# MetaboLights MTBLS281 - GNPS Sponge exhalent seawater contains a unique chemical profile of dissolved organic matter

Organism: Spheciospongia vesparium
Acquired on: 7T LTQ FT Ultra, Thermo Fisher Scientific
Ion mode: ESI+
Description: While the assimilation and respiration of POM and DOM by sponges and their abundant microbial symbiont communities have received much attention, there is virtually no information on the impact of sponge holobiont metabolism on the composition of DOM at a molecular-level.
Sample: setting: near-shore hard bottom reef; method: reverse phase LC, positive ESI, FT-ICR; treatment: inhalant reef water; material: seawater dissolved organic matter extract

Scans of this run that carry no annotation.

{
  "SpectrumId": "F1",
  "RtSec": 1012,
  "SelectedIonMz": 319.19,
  "masses": [319.188, 301.131, 291.052, 283.187, 277.181, 275.164, 273.088, 259.131, 257.079, 255.199, 245.059, 241.037, 217.040, 203.140],
  "heights": [34, 1000, 97, 155, 46, 56, 220, 83, 36, 43, 79, 38, 40, 39]
}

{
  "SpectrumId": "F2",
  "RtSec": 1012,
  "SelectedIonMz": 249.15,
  "masses": [231.053, 221.010, 213.101, 207.150, 205.041, 203.054, 193.169, 189.120, 185.020, 175.133, 165.053, 161.030, 134.982, 121.092],
  "heights": [1000, 77, 73, 49, 69, 177, 63, 337, 40, 39, 23, 29, 29, 24]
}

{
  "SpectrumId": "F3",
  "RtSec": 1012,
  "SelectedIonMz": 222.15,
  "masses": [213.235, 204.952, 204.069, 194.043, 186.993, 179.922, 178.122, 176.068, 164.202, 162.996, 162.078, 160.132, 148.041, 126.064],
  "heights": [51, 97, 1000, 262, 44, 139, 161, 179, 46, 56, 105, 50, 105, 44]
}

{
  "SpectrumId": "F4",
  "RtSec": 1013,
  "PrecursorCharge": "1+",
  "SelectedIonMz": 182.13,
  "masses": [165.001, 164.007, 154.023, 146.066, 140.019, 138.983, 136.035, 135.138, 124.021, 122.077, 120.994, 107.952, 107.001, 95.995],
  "heights": [51, 1000, 58, 200, 159, 61, 750, 103, 60, 66, 72, 146, 56, 88]
}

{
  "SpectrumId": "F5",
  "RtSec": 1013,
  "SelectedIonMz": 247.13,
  "masses": [230.175, 229.032, 219.132, 211.018, 205.150, 203.043, 201.046, 191.049, 189.222, 187.177, 162.956, 159.105, 136.934],
  "heights": [31, 1000, 152, 52, 50, 56, 103, 49, 45, 108, 101, 43, 114]
}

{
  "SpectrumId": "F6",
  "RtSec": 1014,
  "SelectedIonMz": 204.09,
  "masses": [186.988, 186.021, 176.172, 172.022, 168.008, 163.001, 162.190, 160.033, 158.049, 147.933, 144.016, 138.020, 125.984],
  "heights": [49, 1000, 108, 30, 270, 34, 72, 27, 43, 23, 84, 57, 468]
}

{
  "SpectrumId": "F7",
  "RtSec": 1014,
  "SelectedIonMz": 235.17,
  "masses": [220.011, 217.024, 207.110, 199.104, 193.208, 189.034, 179.062, 177.137, 175.080, 173.110, 161.039, 136.945, 121.082, 108.931],
  "heights": [47, 872, 74, 85, 85, 154, 216, 30, 1000, 44, 60, 31, 29, 29]
}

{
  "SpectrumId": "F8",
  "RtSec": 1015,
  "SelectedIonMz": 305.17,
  "masses": [288.017, 287.089, 277.108, 269.162, 263.056, 261.072, 260.213, 259.089, 247.068, 245.012, 243.167, 241.125, 231.119, 205.061],
  "heights": [35, 1000, 133, 142, 67, 66, 36, 148, 84, 164, 43, 36, 44, 73]
}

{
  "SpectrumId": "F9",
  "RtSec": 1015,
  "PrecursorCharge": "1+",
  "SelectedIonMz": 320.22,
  "masses": [302.938, 302.018, 285.098, 284.083, 276.222, 275.324, 274.248, 261.125, 260.129, 243.160, 241.993, 231.079, 225.123, 215.223],
  "heights": [170, 1000, 36, 166, 41, 36, 141, 69, 75, 394, 35, 403, 97, 51]
}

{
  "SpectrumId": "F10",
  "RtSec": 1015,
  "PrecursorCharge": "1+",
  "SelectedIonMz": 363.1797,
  "masses": [363.177, 346.255, 345.139, 344.319, 335.003, 331.204, 327.007, 319.178, 317.146, 303.177, 299.249, 289.004, 273.130, 259.099],
  "heights": [37, 43, 1000, 150, 40, 31, 213, 59, 248, 73, 64, 57, 29, 31]
}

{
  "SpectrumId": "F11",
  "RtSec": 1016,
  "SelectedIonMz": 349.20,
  "masses": [332.028, 331.124, 321.201, 317.221, 313.208, 305.111, 303.057, 295.133, 289.092, 285.155, 275.022, 271.165, 261.128, 257.161],
  "heights": [33, 1000, 37, 37, 155, 51, 123, 30, 63, 42, 36, 34, 30, 31]
}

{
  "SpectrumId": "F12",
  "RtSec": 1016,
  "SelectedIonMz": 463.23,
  "masses": [446.058, 445.050, 444.194, 431.141, 428.254, 427.094, 426.136, 419.166, 418.199, 417.179, 403.151, 399.059, 385.002, 335.101],
  "heights": [96, 1000, 188, 37, 30, 278, 38, 79, 65, 165, 54, 78, 33, 43]
}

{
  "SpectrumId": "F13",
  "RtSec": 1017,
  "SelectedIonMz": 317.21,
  "masses": [300.084, 299.066, 289.077, 285.126, 281.083, 275.221, 273.201, 271.141, 257.088, 255.012, 253.065, 243.128, 239.068, 215.063],
  "heights": [54, 1000, 73, 33, 123, 61, 48, 211, 118, 40, 73, 49, 41, 41]
}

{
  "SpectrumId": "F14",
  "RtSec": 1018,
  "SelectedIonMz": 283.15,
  "masses": [265.978, 265.014, 255.131, 251.005, 247.067, 241.132, 239.118, 237.027, 227.170, 223.049, 219.151, 211.144, 205.115, 167.153],
  "heights": [64, 1000, 119, 38, 153, 82, 52, 172, 77, 834, 53, 52, 272, 46]
}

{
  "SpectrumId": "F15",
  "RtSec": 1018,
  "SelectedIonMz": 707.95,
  "masses": [690.141, 689.173, 675.977, 672.189, 671.239, 664.245, 653.434, 644.901, 628.153, 580.302, 496.146, 453.118, 394.464, 389.395],
  "heights": [563, 1000, 82, 68, 379, 83, 118, 101, 90, 82, 67, 73, 72, 80]
}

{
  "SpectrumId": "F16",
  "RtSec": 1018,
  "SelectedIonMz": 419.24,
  "masses": [402.119, 401.159, 391.080, 387.078, 383.088, 375.314, 373.107, 365.075, 359.243, 357.167, 355.246, 341.309, 327.220, 291.238],
  "heights": [70, 1000, 62, 45, 197, 61, 234, 62, 54, 74, 107, 35, 35, 56]
}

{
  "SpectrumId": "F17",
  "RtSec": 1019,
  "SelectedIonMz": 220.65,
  "masses": [205.984, 204.146, 203.032, 202.070, 193.105, 192.022, 179.082, 177.934, 177.119, 175.058, 174.121, 163.170, 161.004, 146.987],
  "heights": [92, 85, 1000, 557, 230, 175, 150, 217, 116, 313, 125, 78, 171, 103]
}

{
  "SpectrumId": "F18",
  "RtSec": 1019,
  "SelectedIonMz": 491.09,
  "masses": [474.151, 473.088, 472.174, 456.012, 455.286, 454.449, 447.341, 446.230, 445.116, 437.104, 429.193, 427.179, 409.296, 402.280],
  "heights": [63, 1000, 163, 48, 181, 43, 88, 38, 107, 37, 38, 110, 51, 38]
}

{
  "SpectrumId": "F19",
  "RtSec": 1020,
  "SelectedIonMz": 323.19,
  "masses": [305.042, 295.279, 291.088, 287.019, 279.119, 277.101, 269.216, 263.105, 261.077, 259.116, 249.156, 241.193, 235.195, 219.278],
  "heights": [1000, 60, 39, 192, 42, 147, 29, 54, 43, 71, 30, 27, 31, 32]
}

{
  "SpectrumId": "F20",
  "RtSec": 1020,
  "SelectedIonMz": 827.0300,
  "masses": [810.245, 809.179, 808.246, 791.340, 790.540, 790.039, 785.751, 782.544, 776.967, 731.432, 721.344, 709.045, 661.377, 477.159],
  "heights": [124, 922, 1000, 131, 104, 106, 218, 173, 112, 147, 145, 107, 120, 112]
}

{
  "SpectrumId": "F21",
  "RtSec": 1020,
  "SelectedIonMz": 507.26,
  "masses": [490.405, 489.888, 489.040, 488.408, 471.010, 463.282, 462.198, 461.056, 453.297, 447.244, 444.128, 427.146, 380.363, 333.032],
  "heights": [52, 68, 1000, 59, 234, 44, 47, 117, 51, 78, 40, 39, 40, 35]
}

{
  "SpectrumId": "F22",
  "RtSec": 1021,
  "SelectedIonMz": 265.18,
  "masses": [247.019, 237.063, 229.048, 223.165, 221.047, 219.050, 209.139, 205.099, 201.091, 187.075, 177.028, 165.133],
  "heights": [1000, 58, 46, 32, 40, 129, 23, 337, 47, 35, 23, 20]
}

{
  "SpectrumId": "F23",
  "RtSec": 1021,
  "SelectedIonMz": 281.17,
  "masses": [264.075, 263.054, 253.032, 249.060, 245.130, 239.162, 237.086, 235.101, 227.132, 223.143, 221.130, 217.075, 207.106, 197.084],
  "heights": [48, 1000, 78, 72, 125, 60, 70, 186, 34, 35, 146, 59, 76, 33]
}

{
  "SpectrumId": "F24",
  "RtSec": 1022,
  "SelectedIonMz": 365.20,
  "masses": [348.023, 347.111, 337.061, 333.138, 329.047, 321.136, 319.995, 319.093, 311.174, 305.177, 301.037, 277.073, 247.027, 219.024],
  "heights": [53, 1000, 56, 32, 186, 60, 43, 118, 35, 37, 61, 48, 66, 30]
}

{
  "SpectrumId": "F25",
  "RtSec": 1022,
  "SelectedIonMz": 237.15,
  "masses": [237.153, 219.006, 209.072, 205.058, 201.183, 195.097, 193.092, 191.033, 181.145, 179.056, 177.041, 175.102, 163.004, 159.051],
  "heights": [161, 1000, 107, 28, 41, 72, 46, 122, 46, 84, 124, 25, 38, 32]
}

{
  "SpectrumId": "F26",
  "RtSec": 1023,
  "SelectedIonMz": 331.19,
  "masses": [313.088, 303.143, 295.080, 289.189, 287.170, 285.142, 271.133, 269.163, 267.168, 257.216, 253.150, 231.162, 229.094, 175.159],
  "heights": [1000, 59, 170, 54, 58, 172, 105, 38, 59, 48, 31, 32, 41, 33]
}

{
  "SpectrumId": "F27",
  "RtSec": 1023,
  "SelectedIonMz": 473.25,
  "masses": [456.098, 455.116, 454.154, 438.018, 437.158, 429.133, 428.188, 427.180, 419.240, 411.251, 409.165, 393.274, 345.117, 327.103],
  "heights": [102, 1000, 124, 79, 222, 82, 59, 166, 48, 61, 106, 46, 70, 48]
}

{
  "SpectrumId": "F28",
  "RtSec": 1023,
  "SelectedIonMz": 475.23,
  "masses": [458.062, 457.072, 456.301, 447.300, 439.157, 438.194, 431.191, 430.359, 429.193, 421.193, 415.278, 413.364, 410.898, 383.173],
  "heights": [100, 1000, 179, 62, 243, 51, 65, 38, 186, 56, 54, 56, 69, 41]
}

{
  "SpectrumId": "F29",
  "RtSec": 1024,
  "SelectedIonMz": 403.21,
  "masses": [385.989, 385.126, 375.171, 367.066, 359.256, 358.121, 357.157, 349.237, 343.139, 341.256, 339.186, 325.020, 323.253, 291.160],
  "heights": [60, 1000, 38, 168, 90, 48, 204, 35, 68, 92, 70, 34, 32, 46]
}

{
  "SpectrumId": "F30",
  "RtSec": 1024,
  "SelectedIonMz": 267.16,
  "masses": [250.114, 249.117, 239.080, 235.169, 231.110, 225.123, 223.094, 221.045, 211.129, 207.053, 205.233, 203.006, 178.999, 123.028],
  "heights": [34, 1000, 55, 138, 155, 65, 31, 107, 30, 99, 26, 38, 40, 129]
}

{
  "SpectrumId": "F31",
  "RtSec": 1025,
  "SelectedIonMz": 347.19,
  "masses": [330.159, 329.157, 319.199, 315.250, 311.147, 305.239, 302.961, 301.120, 287.244, 285.187, 283.244, 269.244, 265.229, 243.113],
  "heights": [25, 1000, 50, 25, 150, 49, 49, 145, 73, 32, 50, 41, 45, 26]
}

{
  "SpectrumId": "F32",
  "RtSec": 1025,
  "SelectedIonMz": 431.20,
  "masses": [414.153, 413.135, 403.068, 399.286, 394.997, 387.197, 385.226, 376.987, 371.235, 369.258, 367.173, 353.249, 304.228, 303.333],
  "heights": [37, 1000, 51, 43, 134, 65, 168, 29, 134, 33, 51, 29, 29, 37]
}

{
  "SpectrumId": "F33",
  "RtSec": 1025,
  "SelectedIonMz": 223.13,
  "masses": [206.014, 205.069, 195.050, 191.175, 187.019, 180.941, 177.079, 167.180, 164.893, 163.027, 162.081, 149.014, 138.996, 125.078],
  "heights": [98, 1000, 156, 58, 69, 152, 261, 52, 155, 264, 45, 46, 197, 67]
}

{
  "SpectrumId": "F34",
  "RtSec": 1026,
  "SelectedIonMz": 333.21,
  "masses": [315.149, 305.181, 297.084, 289.164, 287.109, 279.112, 277.125, 275.112, 273.117, 271.171, 269.217, 261.207, 259.156, 255.317],
  "heights": [1000, 31, 167, 31, 156, 31, 32, 37, 45, 32, 38, 25, 36, 44]
}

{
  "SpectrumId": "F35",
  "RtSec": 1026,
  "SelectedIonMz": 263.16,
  "masses": [246.001, 245.076, 235.051, 227.115, 221.008, 219.188, 217.061, 202.988, 199.227, 189.027, 175.141, 173.223, 161.014, 119.083],
  "heights": [33, 1000, 79, 122, 50, 50, 148, 116, 55, 46, 51, 33, 47, 56]
}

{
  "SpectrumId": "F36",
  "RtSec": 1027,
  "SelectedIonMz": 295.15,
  "masses": [278.221, 277.073, 276.215, 267.209, 259.141, 253.059, 249.028, 239.159, 235.152, 231.112, 221.144, 217.185, 211.094, 159.171],
  "heights": [37, 1000, 91, 49, 169, 91, 209, 40, 80, 48, 34, 30, 32, 36]
}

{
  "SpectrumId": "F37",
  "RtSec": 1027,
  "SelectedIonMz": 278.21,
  "masses": [260.971, 260.061, 250.108, 242.070, 236.160, 232.133, 222.263, 219.110, 218.084, 201.005, 162.951, 161.181, 151.136, 144.985],
  "heights": [137, 959, 129, 41, 1000, 93, 46, 778, 129, 484, 49, 125, 71, 58]
}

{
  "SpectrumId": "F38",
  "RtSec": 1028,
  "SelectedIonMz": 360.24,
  "masses": [343.024, 342.197, 341.133, 332.208, 324.898, 324.193, 323.278, 316.301, 314.168, 300.230, 278.033, 232.081],
  "heights": [1000, 464, 86, 42, 317, 120, 23, 71, 45, 22, 25, 60]
}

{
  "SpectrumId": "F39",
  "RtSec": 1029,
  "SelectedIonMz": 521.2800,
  "masses": [504.111, 503.184, 486.105, 485.068, 477.198, 476.396, 475.136, 467.275, 461.014, 459.199, 457.237, 441.276, 415.231, 375.159],
  "heights": [166, 1000, 43, 286, 45, 53, 68, 72, 49, 31, 68, 47, 58, 51]
}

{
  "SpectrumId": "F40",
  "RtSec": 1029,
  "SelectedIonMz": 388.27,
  "masses": [371.136, 370.144, 361.284, 360.330, 352.993, 352.127, 343.080, 342.222, 328.155, 326.168, 324.898, 324.050, 306.311, 269.086],
  "heights": [452, 1000, 67, 58, 63, 264, 477, 183, 157, 70, 489, 78, 76, 63]
}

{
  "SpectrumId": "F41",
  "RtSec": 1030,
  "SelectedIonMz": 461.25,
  "masses": [444.291, 443.060, 442.101, 433.207, 429.224, 425.143, 417.385, 415.184, 407.253, 401.259, 397.256, 371.097, 315.095, 297.333],
  "heights": [88, 1000, 109, 36, 28, 219, 34, 134, 36, 43, 79, 35, 30, 32]
}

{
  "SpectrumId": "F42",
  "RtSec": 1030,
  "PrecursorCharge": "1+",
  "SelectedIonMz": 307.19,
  "masses": [290.136, 289.057, 279.147, 274.929, 271.065, 265.214, 263.242, 261.139, 249.113, 247.231, 245.295, 243.076, 233.130, 201.195],
  "heights": [42, 1000, 44, 30, 126, 74, 41, 128, 28, 53, 28, 55, 43, 37]
}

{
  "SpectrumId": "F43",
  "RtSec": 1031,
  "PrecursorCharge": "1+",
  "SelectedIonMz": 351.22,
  "masses": [334.096, 333.115, 323.168, 315.156, 306.985, 306.084, 305.162, 297.146, 291.042, 289.116, 287.141, 273.127, 259.140],
  "heights": [55, 1000, 76, 192, 44, 29, 153, 34, 59, 27, 65, 27, 24]
}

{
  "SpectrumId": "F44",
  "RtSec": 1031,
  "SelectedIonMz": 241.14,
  "masses": [223.065, 213.201, 209.016, 204.998, 199.025, 196.909, 195.166, 185.072, 181.068, 176.983, 165.078, 163.108, 135.015, 121.014],
  "heights": [1000, 124, 35, 638, 77, 33, 102, 33, 323, 25, 34, 122, 334, 313]
}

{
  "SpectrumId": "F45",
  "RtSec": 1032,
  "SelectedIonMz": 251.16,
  "masses": [233.995, 233.083, 223.116, 215.112, 209.116, 207.234, 205.137, 193.124, 191.129, 189.136, 187.094, 177.075, 175.102, 122.947],
  "heights": [28, 1000, 59, 73, 47, 47, 116, 529, 43, 35, 31, 27, 24, 29]
}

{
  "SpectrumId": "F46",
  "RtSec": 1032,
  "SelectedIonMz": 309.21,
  "masses": [292.226, 291.086, 290.206, 281.149, 276.947, 273.179, 267.127, 265.036, 263.033, 251.111, 249.021, 247.078, 245.234, 230.963],
  "heights": [46, 1000, 26, 84, 48, 135, 39, 39, 131, 49, 101, 45, 42, 34]
}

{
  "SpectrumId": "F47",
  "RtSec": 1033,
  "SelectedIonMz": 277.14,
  "masses": [260.214, 259.020, 249.086, 241.053, 235.169, 232.989, 231.000, 219.124, 217.061, 215.024, 213.130, 203.010, 191.061, 187.209],
  "heights": [57, 1000, 129, 102, 127, 49, 220, 34, 66, 79, 78, 61, 48, 43]
}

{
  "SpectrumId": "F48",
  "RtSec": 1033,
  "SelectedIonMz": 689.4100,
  "masses": [672.165, 671.135, 670.459, 662.063, 656.980, 653.303, 652.772, 645.163, 644.262, 635.144, 628.468, 627.219, 609.094, 561.372],
  "heights": [237, 1000, 57, 64, 63, 269, 66, 125, 79, 68, 53, 75, 50, 206]
}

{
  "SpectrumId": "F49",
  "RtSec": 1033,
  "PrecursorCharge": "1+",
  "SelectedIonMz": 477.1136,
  "masses": [459.111, 458.156, 441.120, 440.162, 433.265, 432.266, 431.104, 423.230, 415.204, 413.206, 412.326, 337.164, 331.256, 323.038],
  "heights": [1000, 414, 214, 153, 75, 86, 222, 43, 49, 83, 45, 55, 46, 43]
}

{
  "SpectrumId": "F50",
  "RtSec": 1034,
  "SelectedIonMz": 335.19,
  "masses": [318.132, 317.070, 307.091, 299.127, 289.048, 277.087, 275.152, 272.981, 271.096, 261.096, 257.172, 247.136, 217.172, 207.143],
  "heights": [36, 1000, 49, 216, 144, 38, 100, 31, 72, 43, 42, 33, 31, 32]
}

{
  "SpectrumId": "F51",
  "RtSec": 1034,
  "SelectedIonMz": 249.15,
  "masses": [232.042, 231.089, 221.048, 213.075, 207.051, 205.161, 203.023, 193.053, 189.029, 187.118, 179.005, 175.102, 165.117, 147.021],
  "heights": [48, 1000, 89, 82, 70, 52, 170, 51, 148, 31, 32, 76, 33, 47]
}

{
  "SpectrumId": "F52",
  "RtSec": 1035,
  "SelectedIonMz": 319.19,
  "masses": [302.019, 301.082, 291.143, 283.083, 277.271, 275.063, 273.168, 265.198, 259.145, 255.239, 245.201, 241.100, 229.191, 203.173],
  "heights": [34, 1000, 46, 190, 44, 40, 240, 33, 99, 60, 80, 48, 41, 122]
}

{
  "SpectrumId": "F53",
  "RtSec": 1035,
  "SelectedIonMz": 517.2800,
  "masses": [500.057, 499.113, 489.110, 482.034, 481.140, 473.216, 471.017, 463.300, 457.189, 452.970, 445.176, 435.338, 429.103, 389.150],
  "heights": [57, 1000, 51, 71, 207, 78, 119, 31, 32, 56, 29, 32, 34, 110]
}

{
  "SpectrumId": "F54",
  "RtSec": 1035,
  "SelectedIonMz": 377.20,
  "masses": [360.116, 359.077, 358.234, 349.088, 345.078, 341.111, 333.096, 332.171, 331.043, 317.125, 315.153, 313.102, 299.006, 297.948],
  "heights": [51, 1000, 142, 39, 44, 188, 32, 52, 181, 56, 51, 57, 48, 34]
}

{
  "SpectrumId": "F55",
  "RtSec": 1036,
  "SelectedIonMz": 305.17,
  "masses": [287.070, 286.099, 277.188, 269.091, 263.228, 260.958, 259.076, 249.127, 247.069, 245.157, 243.299, 241.049, 233.166, 231.127],
  "heights": [1000, 40, 79, 157, 59, 45, 192, 33, 39, 136, 31, 64, 31, 52]
}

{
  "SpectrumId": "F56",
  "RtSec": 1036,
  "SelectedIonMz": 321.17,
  "masses": [303.089, 293.186, 289.095, 285.126, 279.145, 277.025, 275.090, 261.036, 257.088, 249.171, 247.118, 229.006, 227.237, 215.098],
  "heights": [1000, 37, 39, 208, 35, 32, 170, 78, 68, 39, 49, 33, 33, 48]
}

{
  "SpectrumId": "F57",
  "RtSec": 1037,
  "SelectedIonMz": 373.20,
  "masses": [356.118, 355.143, 354.164, 345.249, 337.107, 329.159, 327.159, 315.074, 313.282, 311.321, 309.131, 299.192, 293.027, 287.268],
  "heights": [54, 1000, 85, 63, 233, 92, 192, 45, 70, 31, 42, 50, 30, 44]
}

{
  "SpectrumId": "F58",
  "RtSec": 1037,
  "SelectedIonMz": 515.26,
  "masses": [498.148, 497.131, 496.524, 479.174, 471.303, 469.123, 461.297, 456.863, 455.155, 453.013, 451.146, 435.232, 399.215, 387.103],
  "heights": [64, 1000, 60, 193, 86, 90, 44, 33, 33, 78, 63, 27, 29, 161]
}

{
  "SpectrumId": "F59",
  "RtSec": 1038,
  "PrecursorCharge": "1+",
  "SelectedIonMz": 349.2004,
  "masses": [331.136, 330.317, 317.004, 313.028, 305.089, 303.070, 295.269, 293.136, 289.079, 287.113, 285.229, 267.131, 247.116, 217.151],
  "heights": [1000, 45, 49, 132, 48, 133, 33, 33, 72, 34, 61, 73, 25, 26]
}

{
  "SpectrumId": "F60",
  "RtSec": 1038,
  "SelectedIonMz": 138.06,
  "masses": [120.847, 120.025, 109.951, 99.875, 96.954, 96.029],
  "heights": [142, 548, 128, 49, 660, 1000]
}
